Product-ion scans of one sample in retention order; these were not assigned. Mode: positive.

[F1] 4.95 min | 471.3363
x=89.061 y=3 / x=119.087 y=3 / x=171.139 y=100 / x=172.143 y=8 / x=453.306 y=18 / x=454.308 y=3 / x=469.201 y=4 / x=469.244 y=3 / x=469.294 y=4 / x=471.337 y=2

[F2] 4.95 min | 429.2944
x=118.052 y=6 / x=121.065 y=8 / x=125.097 y=6 / x=133.065 y=7 / x=137.046 y=100 / x=297.123 y=7 / x=297.154 y=8 / x=414.299 y=5 / x=415.270 y=16 / x=427.224 y=6

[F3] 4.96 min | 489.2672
x=198.161 y=8 / x=203.055 y=8 / x=219.059 y=8 / x=281.184 y=12 / x=363.165 y=7 / x=364.162 y=7 / x=431.254 y=7 / x=432.276 y=10 / x=487.331 y=12 / x=489.266 y=100

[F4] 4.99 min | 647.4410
x=89.060 y=5 / x=133.086 y=6 / x=171.139 y=100 / x=172.142 y=10 / x=177.114 y=2 / x=629.416 y=12 / x=630.416 y=2 / x=647.438 y=12

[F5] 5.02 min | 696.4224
x=132.011 y=1 / x=133.090 y=3 / x=171.137 y=2 / x=277.194 y=1 / x=484.001 y=1 / x=551.307 y=2 / x=552.317 y=2 / x=693.253 y=2 / x=693.318 y=2 / x=696.423 y=100

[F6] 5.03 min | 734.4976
x=89.060 y=5 / x=127.110 y=5 / x=171.140 y=100 / x=172.143 y=19 / x=177.111 y=9 / x=303.216 y=5 / x=343.132 y=15 / x=717.465 y=12 / x=718.467 y=6 / x=734.492 y=59

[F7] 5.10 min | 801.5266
x=371.259 y=2 / x=373.272 y=4 / x=391.281 y=4 / x=408.314 y=3 / x=411.251 y=100 / x=412.258 y=25 / x=413.267 y=42 / x=414.269 y=9 / x=799.517 y=4 / x=801.524 y=4

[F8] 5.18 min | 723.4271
x=213.171 y=3 / x=335.222 y=9 / x=336.224 y=5 / x=337.233 y=5 / x=373.274 y=4 / x=411.250 y=100 / x=412.255 y=20 / x=413.263 y=17 / x=414.279 y=3 / x=437.204 y=3

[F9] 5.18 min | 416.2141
x=111.046 y=4 / x=119.061 y=2 / x=119.086 y=100 / x=120.090 y=16 / x=133.067 y=4 / x=135.080 y=11 / x=147.065 y=3 / x=161.133 y=5 / x=221.156 y=3 / x=373.138 y=3

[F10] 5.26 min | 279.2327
x=81.071 y=14 / x=95.087 y=22 / x=121.103 y=21 / x=140.113 y=7 / x=157.073 y=8 / x=169.124 y=8 / x=173.122 y=8 / x=261.224 y=17 / x=262.223 y=11 / x=279.231 y=100

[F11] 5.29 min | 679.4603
x=120.093 y=3 / x=319.244 y=4 / x=337.234 y=7 / x=339.264 y=3 / x=357.157 y=3 / x=363.221 y=3 / x=487.279 y=3 / x=659.515 y=3 / x=677.422 y=3 / x=679.458 y=100

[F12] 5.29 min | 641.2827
x=133.084 y=15 / x=200.151 y=21 / x=259.169 y=14 / x=320.233 y=17 / x=341.169 y=15 / x=401.193 y=17 / x=519.264 y=19 / x=581.255 y=20 / x=639.300 y=100 / x=641.277 y=75

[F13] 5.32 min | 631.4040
x=121.102 y=14 / x=135.014 y=10 / x=199.148 y=11 / x=257.188 y=10 / x=273.191 y=18 / x=273.222 y=37 / x=274.219 y=17 / x=301.225 y=11 / x=319.228 y=100 / x=320.227 y=12

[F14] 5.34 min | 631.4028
x=121.104 y=10 / x=133.104 y=13 / x=200.159 y=13 / x=231.176 y=10 / x=317.210 y=14 / x=319.231 y=100 / x=320.230 y=13 / x=333.210 y=17 / x=451.295 y=13 / x=628.391 y=14

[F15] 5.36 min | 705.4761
x=95.085 y=5 / x=133.104 y=8 / x=185.134 y=5 / x=215.180 y=8 / x=339.264 y=6 / x=357.150 y=5 / x=357.279 y=100 / x=358.284 y=27 / x=375.290 y=10 / x=405.165 y=5

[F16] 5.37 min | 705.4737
x=147.117 y=5 / x=221.155 y=5 / x=337.253 y=13 / x=355.262 y=28 / x=356.265 y=10 / x=357.280 y=100 / x=358.282 y=24 / x=373.274 y=21 / x=374.279 y=7 / x=375.292 y=11

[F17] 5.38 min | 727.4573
x=323.254 y=8 / x=335.217 y=12 / x=337.105 y=11 / x=357.284 y=8 / x=413.265 y=77 / x=414.272 y=23 / x=415.283 y=100 / x=416.285 y=19 / x=417.290 y=9 / x=433.291 y=12

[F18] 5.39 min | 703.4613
x=213.168 y=7 / x=319.240 y=6 / x=337.253 y=31 / x=355.264 y=100 / x=356.267 y=24 / x=357.279 y=54 / x=358.280 y=7 / x=373.274 y=86 / x=374.278 y=18 / x=375.288 y=9

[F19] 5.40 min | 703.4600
x=135.118 y=12 / x=211.150 y=7 / x=227.177 y=7 / x=337.251 y=25 / x=338.259 y=10 / x=355.267 y=91 / x=356.268 y=29 / x=357.279 y=24 / x=373.273 y=100 / x=374.279 y=24

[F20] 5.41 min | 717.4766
x=159.117 y=8 / x=261.187 y=6 / x=319.252 y=9 / x=337.254 y=39 / x=338.259 y=6 / x=355.264 y=100 / x=356.267 y=16 / x=357.278 y=15 / x=373.273 y=84 / x=374.278 y=18

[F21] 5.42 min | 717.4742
x=213.164 y=16 / x=225.165 y=14 / x=243.287 y=11 / x=337.254 y=34 / x=338.254 y=27 / x=355.263 y=100 / x=356.267 y=27 / x=357.281 y=17 / x=373.275 y=90 / x=374.278 y=24

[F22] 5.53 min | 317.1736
x=91.053 y=7 / x=95.087 y=9 / x=97.065 y=8 / x=153.131 y=11 / x=161.096 y=8 / x=163.116 y=9 / x=172.086 y=7 / x=279.236 y=11 / x=297.173 y=8 / x=317.175 y=100

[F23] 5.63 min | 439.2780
x=89.062 y=8 / x=128.036 y=7 / x=133.085 y=11 / x=177.114 y=7 / x=199.168 y=96 / x=200.174 y=7 / x=352.245 y=5 / x=379.208 y=9 / x=437.258 y=5 / x=439.276 y=100

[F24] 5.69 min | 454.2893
x=86.103 y=11 / x=112.079 y=8 / x=143.068 y=9 / x=205.163 y=8 / x=239.240 y=11 / x=276.200 y=8 / x=313.275 y=100 / x=314.282 y=36 / x=452.231 y=8 / x=454.292 y=12

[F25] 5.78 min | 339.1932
x=97.100 y=24 / x=135.113 y=14 / x=199.167 y=14 / x=216.178 y=14 / x=274.155 y=16 / x=309.729 y=15 / x=323.211 y=16 / x=337.168 y=18 / x=337.232 y=100 / x=339.192 y=89

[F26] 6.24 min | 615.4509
x=89.060 y=8 / x=133.086 y=9 / x=177.113 y=4 / x=221.139 y=3 / x=227.202 y=100 / x=228.205 y=16 / x=597.422 y=17 / x=598.424 y=6 / x=615.451 y=19

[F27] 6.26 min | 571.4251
x=89.060 y=6 / x=133.087 y=6 / x=177.114 y=2 / x=227.201 y=100 / x=228.204 y=15 / x=553.395 y=14 / x=554.398 y=4 / x=571.425 y=8

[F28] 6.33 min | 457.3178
x=89.061 y=2 / x=119.037 y=3 / x=137.046 y=100 / x=138.049 y=6 / x=139.052 y=4 / x=153.053 y=2 / x=155.101 y=3 / x=315.178 y=2 / x=457.318 y=93

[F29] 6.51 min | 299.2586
x=83.084 y=24 / x=95.086 y=34 / x=97.104 y=18 / x=99.081 y=45 / x=109.102 y=35 / x=111.118 y=20 / x=245.229 y=17 / x=263.238 y=33 / x=281.250 y=65 / x=299.257 y=100

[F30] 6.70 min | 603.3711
x=89.063 y=10 / x=484.132 y=6 / x=485.146 y=7 / x=572.199 y=8 / x=573.199 y=6 / x=600.183 y=5 / x=600.387 y=5 / x=601.184 y=9 / x=601.389 y=10 / x=603.370 y=100

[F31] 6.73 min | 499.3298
x=81.036 y=10 / x=109.099 y=8 / x=135.084 y=5 / x=137.046 y=42 / x=255.230 y=19 / x=303.268 y=10 / x=496.302 y=24 / x=497.294 y=7 / x=497.346 y=64 / x=499.327 y=100

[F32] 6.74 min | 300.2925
x=83.085 y=17 / x=111.119 y=15 / x=128.066 y=12 / x=161.131 y=13 / x=169.125 y=12 / x=253.063 y=19 / x=258.295 y=12 / x=282.280 y=12 / x=298.344 y=12 / x=300.290 y=100

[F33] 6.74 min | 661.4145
x=87.046 y=6 / x=89.061 y=12 / x=133.088 y=11 / x=166.093 y=5 / x=177.118 y=5 / x=243.146 y=5 / x=276.157 y=5 / x=285.255 y=6 / x=585.366 y=5 / x=661.413 y=100

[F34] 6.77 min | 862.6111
x=89.060 y=7 / x=131.073 y=2 / x=133.086 y=7 / x=177.113 y=3 / x=221.140 y=3 / x=255.233 y=100 / x=256.235 y=21 / x=291.235 y=2 / x=639.361 y=2 / x=862.608 y=53

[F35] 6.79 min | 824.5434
x=133.086 y=2 / x=255.232 y=2 / x=256.238 y=3 / x=257.240 y=1 / x=595.328 y=2 / x=820.598 y=3 / x=821.590 y=2 / x=824.543 y=100

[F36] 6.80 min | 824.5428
x=255.229 y=2 / x=256.238 y=2 / x=257.242 y=2 / x=595.330 y=4 / x=821.524 y=1 / x=824.543 y=100

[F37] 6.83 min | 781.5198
x=779.513 y=100 / x=781.519 y=11

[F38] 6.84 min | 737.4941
x=735.487 y=100 / x=737.493 y=11

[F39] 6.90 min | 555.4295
x=89.061 y=3 / x=133.086 y=3 / x=255.233 y=100 / x=256.236 y=18 / x=279.233 y=3 / x=537.399 y=12 / x=538.402 y=6 / x=555.429 y=6

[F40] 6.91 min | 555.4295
x=89.060 y=3 / x=133.087 y=4 / x=255.233 y=100 / x=256.236 y=18 / x=279.232 y=5 / x=537.400 y=16 / x=538.405 y=5 / x=555.427 y=5

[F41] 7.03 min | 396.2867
x=166.069 y=6 / x=246.816 y=6 / x=261.256 y=6 / x=343.272 y=8 / x=367.716 y=8 / x=377.332 y=7 / x=394.208 y=7 / x=394.274 y=8 / x=394.349 y=14 / x=396.288 y=100

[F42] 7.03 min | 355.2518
x=81.070 y=51 / x=115.058 y=67 / x=119.084 y=67 / x=129.069 y=79 / x=133.099 y=100 / x=145.100 y=68 / x=148.121 y=68 / x=159.119 y=68 / x=173.140 y=80 / x=309.225 y=88

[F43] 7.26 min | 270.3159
x=97.103 y=8 / x=228.230 y=28 / x=230.139 y=13 / x=270.315 y=100

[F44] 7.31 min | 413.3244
x=95.088 y=4 / x=119.084 y=3 / x=120.090 y=3 / x=235.240 y=4 / x=247.212 y=3 / x=251.234 y=3 / x=282.050 y=3 / x=307.265 y=12 / x=308.267 y=4 / x=413.325 y=100

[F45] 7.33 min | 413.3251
x=86.099 y=6 / x=95.087 y=8 / x=109.102 y=8 / x=111.119 y=4 / x=123.125 y=5 / x=215.180 y=6 / x=299.284 y=5 / x=411.276 y=5 / x=411.378 y=7 / x=413.323 y=100

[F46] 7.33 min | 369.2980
x=82.071 y=5 / x=118.054 y=6 / x=177.055 y=14 / x=179.187 y=6 / x=285.125 y=6 / x=307.265 y=15 / x=308.283 y=5 / x=360.771 y=5 / x=367.319 y=6 / x=369.298 y=100

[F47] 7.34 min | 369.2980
x=107.086 y=4 / x=116.009 y=6 / x=178.063 y=8 / x=253.089 y=8 / x=293.312 y=8 / x=307.260 y=9 / x=328.336 y=7 / x=367.275 y=5 / x=367.333 y=13 / x=369.296 y=100

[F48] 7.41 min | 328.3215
x=83.086 y=13 / x=96.016 y=8 / x=130.071 y=7 / x=271.241 y=8 / x=310.316 y=10 / x=311.294 y=10 / x=311.316 y=10 / x=312.292 y=11 / x=326.249 y=8 / x=328.326 y=100

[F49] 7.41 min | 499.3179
x=89.062 y=88 / x=102.074 y=82 / x=163.149 y=100 / x=177.111 y=88 / x=219.123 y=100 / x=261.260 y=84 / x=381.288 y=67 / x=496.338 y=84 / x=496.563 y=70 / x=497.328 y=65

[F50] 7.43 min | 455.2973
x=124.120 y=7 / x=135.126 y=6 / x=149.129 y=10 / x=163.115 y=10 / x=166.090 y=10 / x=167.145 y=6 / x=283.282 y=6 / x=453.123 y=6 / x=453.355 y=6 / x=455.300 y=100

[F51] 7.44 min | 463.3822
x=83.086 y=8 / x=163.114 y=11 / x=165.091 y=33 / x=177.089 y=10 / x=203.111 y=9 / x=205.124 y=13 / x=231.140 y=10 / x=259.166 y=7 / x=427.358 y=100 / x=428.362 y=25

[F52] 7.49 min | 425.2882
x=81.073 y=2 / x=141.064 y=2 / x=163.142 y=3 / x=165.088 y=2 / x=175.147 y=2 / x=186.138 y=3 / x=205.126 y=4 / x=238.145 y=3 / x=423.328 y=3 / x=425.286 y=100

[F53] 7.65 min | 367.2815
x=95.084 y=7 / x=109.101 y=8 / x=121.099 y=6 / x=123.118 y=7 / x=133.107 y=7 / x=135.115 y=10 / x=271.053 y=7 / x=302.131 y=13 / x=365.279 y=11 / x=367.279 y=100

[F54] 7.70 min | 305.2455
x=79.054 y=4 / x=97.103 y=6 / x=123.083 y=5 / x=193.024 y=6 / x=211.136 y=6 / x=223.206 y=5 / x=285.077 y=6 / x=289.150 y=4 / x=303.138 y=4 / x=305.244 y=100

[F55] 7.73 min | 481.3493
x=165.075 y=2 / x=203.153 y=2 / x=220.096 y=2 / x=339.754 y=3 / x=355.141 y=2 / x=365.304 y=2 / x=396.340 y=2 / x=463.229 y=2 / x=479.315 y=2 / x=481.349 y=100

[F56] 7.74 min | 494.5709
x=95.091 y=4 / x=133.088 y=5 / x=137.062 y=4 / x=177.159 y=3 / x=232.151 y=4 / x=249.204 y=4 / x=283.173 y=4 / x=283.264 y=3 / x=492.551 y=4 / x=494.567 y=100

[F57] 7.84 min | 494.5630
x=87.046 y=3 / x=155.100 y=3 / x=171.140 y=5 / x=227.196 y=6 / x=297.276 y=6 / x=298.277 y=4 / x=311.309 y=3 / x=371.246 y=3 / x=492.546 y=4 / x=494.564 y=100

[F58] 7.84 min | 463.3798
x=89.066 y=61 / x=111.120 y=57 / x=123.115 y=75 / x=133.088 y=70 / x=236.072 y=62 / x=369.171 y=62 / x=403.326 y=82 / x=403.354 y=61 / x=405.297 y=77 / x=445.365 y=100

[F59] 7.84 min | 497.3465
x=171.141 y=8 / x=270.319 y=6 / x=282.169 y=5 / x=311.292 y=10 / x=494.568 y=100 / x=494.830 y=8 / x=495.319 y=14 / x=495.453 y=5 / x=495.571 y=57 / x=497.345 y=64

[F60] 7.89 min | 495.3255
x=89.061 y=25 / x=133.086 y=24 / x=155.101 y=5 / x=177.112 y=8 / x=199.128 y=3 / x=311.297 y=72 / x=312.300 y=16 / x=313.295 y=4 / x=493.553 y=3 / x=495.323 y=100

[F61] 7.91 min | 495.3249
x=89.060 y=9 / x=98.980 y=2 / x=133.086 y=21 / x=177.113 y=7 / x=221.140 y=3 / x=265.161 y=3 / x=311.294 y=40 / x=312.298 y=6 / x=362.737 y=2 / x=495.325 y=100

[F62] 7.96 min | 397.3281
x=86.055 y=6 / x=132.100 y=6 / x=155.085 y=6 / x=311.301 y=6 / x=315.726 y=5 / x=318.829 y=6 / x=349.333 y=6 / x=351.836 y=6 / x=371.803 y=6 / x=397.328 y=100

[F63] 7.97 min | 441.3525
x=81.071 y=6 / x=137.130 y=7 / x=217.119 y=6 / x=241.736 y=9 / x=243.112 y=6 / x=259.202 y=7 / x=311.297 y=10 / x=425.388 y=6 / x=438.505 y=9 / x=441.359 y=100

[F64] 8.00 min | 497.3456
x=146.090 y=3 / x=180.081 y=3 / x=189.108 y=3 / x=233.170 y=3 / x=494.427 y=3 / x=494.511 y=4 / x=494.565 y=81 / x=495.520 y=6 / x=495.570 y=51 / x=497.345 y=100

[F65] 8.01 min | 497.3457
x=93.073 y=1 / x=163.153 y=1 / x=210.113 y=1 / x=213.153 y=1 / x=231.139 y=1 / x=363.301 y=1 / x=494.566 y=50 / x=495.523 y=3 / x=495.571 y=29 / x=497.344 y=100

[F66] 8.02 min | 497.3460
x=85.104 y=1 / x=155.128 y=1 / x=214.150 y=1 / x=262.181 y=1 / x=311.285 y=1 / x=439.338 y=3 / x=494.487 y=1 / x=494.566 y=42 / x=495.567 y=15 / x=497.344 y=100

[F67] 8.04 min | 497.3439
x=311.300 y=3 / x=353.042 y=3 / x=422.726 y=3 / x=494.347 y=3 / x=494.421 y=3 / x=494.566 y=79 / x=495.318 y=3 / x=495.359 y=4 / x=495.569 y=35 / x=497.345 y=100

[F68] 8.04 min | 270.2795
x=83.085 y=5 / x=122.097 y=4 / x=142.991 y=5 / x=254.259 y=5 / x=270.278 y=100

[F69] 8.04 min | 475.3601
x=79.051 y=6 / x=123.115 y=5 / x=163.101 y=10 / x=212.182 y=8 / x=237.085 y=5 / x=283.268 y=6 / x=311.297 y=100 / x=312.298 y=36 / x=313.305 y=6 / x=472.322 y=8

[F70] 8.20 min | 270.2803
x=84.081 y=3 / x=97.102 y=8 / x=111.117 y=3 / x=150.100 y=3 / x=159.975 y=3 / x=170.196 y=2 / x=172.159 y=2 / x=231.178 y=4 / x=252.266 y=2 / x=270.278 y=100

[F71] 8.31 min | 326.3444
x=88.076 y=5 / x=120.923 y=5 / x=133.074 y=5 / x=151.149 y=11 / x=163.107 y=6 / x=177.110 y=6 / x=285.267 y=7 / x=321.151 y=10 / x=324.335 y=12 / x=326.343 y=100

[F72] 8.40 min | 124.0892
x=123.096 y=10 / x=123.966 y=16 / x=124.036 y=7 / x=124.087 y=100

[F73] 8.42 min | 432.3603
x=98.984 y=44 / x=151.078 y=8 / x=152.082 y=8 / x=164.084 y=24 / x=189.089 y=16 / x=190.089 y=6 / x=191.108 y=93 / x=192.108 y=7 / x=414.352 y=7 / x=432.360 y=100

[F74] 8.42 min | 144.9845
x=117.070 y=5 / x=121.966 y=100 / x=122.970 y=10 / x=123.965 y=8 / x=131.964 y=33 / x=144.984 y=55

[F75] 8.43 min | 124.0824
x=123.075 y=5 / x=123.966 y=16 / x=124.044 y=4 / x=124.087 y=100

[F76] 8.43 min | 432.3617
x=98.985 y=27 / x=151.071 y=7 / x=152.084 y=13 / x=164.084 y=27 / x=189.089 y=16 / x=191.108 y=100 / x=192.104 y=10 / x=217.130 y=8 / x=414.360 y=8 / x=432.364 y=79

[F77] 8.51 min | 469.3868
x=81.068 y=3 / x=164.106 y=3 / x=316.163 y=4 / x=466.535 y=100 / x=466.664 y=4 / x=467.335 y=21 / x=467.396 y=5 / x=467.538 y=52 / x=467.812 y=4 / x=469.390 y=99

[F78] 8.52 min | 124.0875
x=84.064 y=8 / x=124.088 y=100

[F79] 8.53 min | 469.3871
x=126.023 y=2 / x=133.095 y=2 / x=135.118 y=1 / x=215.192 y=2 / x=225.109 y=1 / x=426.339 y=1 / x=466.536 y=37 / x=467.329 y=9 / x=467.539 y=17 / x=469.387 y=100

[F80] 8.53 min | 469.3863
x=145.069 y=1 / x=391.353 y=2 / x=411.394 y=1 / x=449.403 y=2 / x=466.413 y=1 / x=466.492 y=3 / x=466.535 y=42 / x=467.338 y=9 / x=467.542 y=24 / x=469.388 y=100

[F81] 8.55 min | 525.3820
x=204.152 y=9 / x=241.262 y=11 / x=270.321 y=11 / x=298.947 y=10 / x=372.250 y=10 / x=514.445 y=10 / x=522.598 y=100 / x=522.858 y=12 / x=523.399 y=14 / x=523.602 y=81

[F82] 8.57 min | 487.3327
x=120.080 y=11 / x=148.116 y=11 / x=187.051 y=15 / x=263.081 y=24 / x=313.277 y=16 / x=319.147 y=18 / x=375.207 y=100 / x=431.267 y=41 / x=432.296 y=10 / x=487.329 y=65

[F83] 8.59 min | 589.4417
x=115.113 y=60 / x=117.091 y=97 / x=173.154 y=100 / x=174.143 y=32 / x=175.135 y=64 / x=199.170 y=27 / x=227.201 y=46 / x=291.226 y=28 / x=310.312 y=61 / x=311.296 y=29

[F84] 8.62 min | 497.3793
x=98.985 y=4 / x=242.291 y=2 / x=494.566 y=100 / x=495.570 y=61 / x=497.379 y=18

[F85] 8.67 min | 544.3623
x=87.043 y=32 / x=117.093 y=27 / x=130.093 y=13 / x=215.148 y=10 / x=227.203 y=30 / x=235.161 y=12 / x=248.165 y=10 / x=458.811 y=10 / x=524.419 y=16 / x=544.357 y=100

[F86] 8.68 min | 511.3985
x=117.091 y=3 / x=151.080 y=3 / x=227.199 y=3 / x=454.413 y=3 / x=465.335 y=3 / x=508.571 y=23 / x=508.852 y=5 / x=509.412 y=3 / x=509.542 y=5 / x=511.395 y=100

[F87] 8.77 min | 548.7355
x=87.047 y=37 / x=117.093 y=72 / x=118.096 y=27 / x=146.112 y=27 / x=147.115 y=26 / x=175.138 y=33 / x=199.170 y=100 / x=227.201 y=86 / x=233.173 y=38 / x=255.231 y=27

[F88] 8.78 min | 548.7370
x=115.076 y=38 / x=117.091 y=100 / x=175.135 y=70 / x=199.170 y=54 / x=227.198 y=34 / x=228.201 y=26 / x=233.179 y=26 / x=282.281 y=27 / x=291.223 y=29 / x=296.255 y=30

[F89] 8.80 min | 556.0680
x=117.092 y=50 / x=175.133 y=31 / x=186.124 y=41 / x=215.151 y=10 / x=233.174 y=18 / x=234.177 y=10 / x=244.172 y=10 / x=302.209 y=10 / x=553.405 y=100 / x=554.410 y=50

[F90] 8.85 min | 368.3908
x=93.067 y=7 / x=117.090 y=6 / x=119.084 y=7 / x=144.082 y=6 / x=183.193 y=10 / x=187.049 y=6 / x=200.195 y=8 / x=247.237 y=6 / x=366.384 y=9 / x=368.387 y=100

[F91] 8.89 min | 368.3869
x=121.098 y=7 / x=130.065 y=5 / x=143.088 y=8 / x=145.103 y=6 / x=184.171 y=11 / x=207.028 y=7 / x=331.351 y=6 / x=366.336 y=6 / x=366.364 y=9 / x=368.386 y=100

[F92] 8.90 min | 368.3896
x=83.085 y=7 / x=111.117 y=4 / x=117.034 y=4 / x=144.137 y=6 / x=149.107 y=4 / x=165.152 y=5 / x=251.184 y=5 / x=336.730 y=5 / x=366.374 y=8 / x=368.388 y=100

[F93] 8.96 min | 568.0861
x=117.091 y=29 / x=175.134 y=73 / x=282.281 y=96 / x=299.305 y=19 / x=309.329 y=14 / x=310.312 y=100 / x=311.308 y=31 / x=327.338 y=23 / x=565.568 y=48 / x=566.578 y=18

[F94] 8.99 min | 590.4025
x=99.081 y=17 / x=186.117 y=12 / x=222.126 y=12 / x=303.214 y=18 / x=310.306 y=17 / x=369.264 y=13 / x=587.539 y=37 / x=588.486 y=13 / x=588.548 y=18 / x=590.399 y=100

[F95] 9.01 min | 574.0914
x=115.075 y=28 / x=117.091 y=100 / x=175.132 y=53 / x=233.177 y=37 / x=259.850 y=21 / x=273.186 y=25 / x=279.233 y=26 / x=293.216 y=29 / x=389.253 y=26 / x=429.282 y=22

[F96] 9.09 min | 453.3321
x=98.983 y=8 / x=187.037 y=55 / x=188.037 y=23 / x=198.131 y=7 / x=205.047 y=8 / x=231.100 y=9 / x=280.190 y=8 / x=359.250 y=8 / x=393.303 y=9 / x=453.332 y=100

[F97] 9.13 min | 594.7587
x=99.085 y=16 / x=115.075 y=19 / x=117.090 y=100 / x=157.124 y=20 / x=175.133 y=50 / x=186.123 y=54 / x=233.174 y=21 / x=277.216 y=15 / x=310.306 y=36 / x=349.258 y=27

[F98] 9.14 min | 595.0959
x=81.033 y=25 / x=117.093 y=100 / x=175.134 y=50 / x=215.148 y=28 / x=233.174 y=39 / x=279.235 y=20 / x=310.313 y=26 / x=311.318 y=15 / x=327.336 y=18 / x=593.594 y=50

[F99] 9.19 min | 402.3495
x=136.053 y=15 / x=137.059 y=37 / x=138.067 y=19 / x=139.070 y=5 / x=150.069 y=10 / x=163.075 y=10 / x=177.091 y=31 / x=191.104 y=4 / x=400.280 y=6 / x=402.351 y=100

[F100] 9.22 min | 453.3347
x=80.976 y=6 / x=85.032 y=10 / x=121.065 y=7 / x=187.035 y=29 / x=188.040 y=13 / x=199.182 y=9 / x=267.169 y=9 / x=325.293 y=7 / x=420.386 y=7 / x=453.335 y=100

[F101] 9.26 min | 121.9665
x=121.966 y=100 / x=122.101 y=13

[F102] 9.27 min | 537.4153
x=87.044 y=7 / x=250.249 y=6 / x=256.262 y=8 / x=281.300 y=9 / x=282.282 y=24 / x=283.281 y=8 / x=299.302 y=7 / x=499.258 y=5 / x=535.593 y=6 / x=537.415 y=100

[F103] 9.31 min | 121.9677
x=105.034 y=4 / x=121.967 y=100

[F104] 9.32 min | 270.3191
x=151.148 y=6 / x=240.197 y=4 / x=251.218 y=4 / x=254.209 y=4 / x=270.317 y=100

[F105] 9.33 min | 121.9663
x=121.969 y=100 / x=122.094 y=11

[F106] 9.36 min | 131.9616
x=86.094 y=6 / x=118.943 y=4 / x=121.966 y=100 / x=123.965 y=5 / x=131.961 y=34

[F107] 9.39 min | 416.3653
x=80.949 y=9 / x=151.075 y=100 / x=173.096 y=10 / x=191.106 y=24 / x=206.134 y=10 / x=282.148 y=11 / x=282.281 y=10 / x=312.136 y=11 / x=414.339 y=17 / x=416.364 y=94

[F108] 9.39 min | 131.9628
x=80.941 y=6 / x=86.098 y=21 / x=88.005 y=10 / x=121.946 y=10 / x=121.967 y=100 / x=131.963 y=43

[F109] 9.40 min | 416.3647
x=85.101 y=5 / x=150.064 y=8 / x=151.077 y=100 / x=152.080 y=9 / x=153.081 y=7 / x=164.089 y=6 / x=177.093 y=12 / x=191.110 y=23 / x=414.293 y=7 / x=416.365 y=47

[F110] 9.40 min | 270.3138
x=83.086 y=3 / x=85.104 y=4 / x=125.133 y=3 / x=183.169 y=3 / x=268.233 y=3 / x=270.316 y=100

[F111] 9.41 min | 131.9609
x=86.097 y=23 / x=121.917 y=5 / x=121.966 y=100 / x=131.963 y=17

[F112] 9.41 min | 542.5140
x=87.045 y=17 / x=252.272 y=17 / x=253.270 y=13 / x=256.262 y=13 / x=270.281 y=14 / x=481.279 y=27 / x=524.502 y=96 / x=525.503 y=29 / x=540.548 y=14 / x=542.511 y=100

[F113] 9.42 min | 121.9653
x=103.958 y=2 / x=121.967 y=100

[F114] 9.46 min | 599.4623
x=117.091 y=19 / x=173.117 y=20 / x=227.202 y=18 / x=299.260 y=21 / x=317.200 y=18 / x=320.232 y=18 / x=596.391 y=40 / x=597.464 y=24 / x=597.905 y=22 / x=599.469 y=100

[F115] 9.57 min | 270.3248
x=85.100 y=100 / x=100.077 y=30 / x=210.236 y=22

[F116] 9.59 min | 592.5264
x=193.125 y=13 / x=310.314 y=13 / x=429.416 y=11 / x=472.453 y=11 / x=555.433 y=13 / x=589.352 y=26 / x=589.546 y=10 / x=590.354 y=17 / x=590.415 y=18 / x=592.525 y=100

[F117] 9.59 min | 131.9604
x=80.938 y=4 / x=86.097 y=14 / x=121.966 y=100 / x=131.964 y=21

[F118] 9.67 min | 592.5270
x=208.033 y=6 / x=218.126 y=5 / x=311.289 y=5 / x=435.941 y=5 / x=589.352 y=18 / x=589.436 y=10 / x=589.547 y=5 / x=589.734 y=4 / x=590.425 y=11 / x=592.528 y=100

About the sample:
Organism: Homo sapiens
Acquired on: maXis
Study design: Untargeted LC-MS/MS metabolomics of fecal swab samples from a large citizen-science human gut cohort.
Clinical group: healthy
Material: feces
Extract: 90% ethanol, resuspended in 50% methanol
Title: AmericanGut3K dataset
Tags: Fecal
Repository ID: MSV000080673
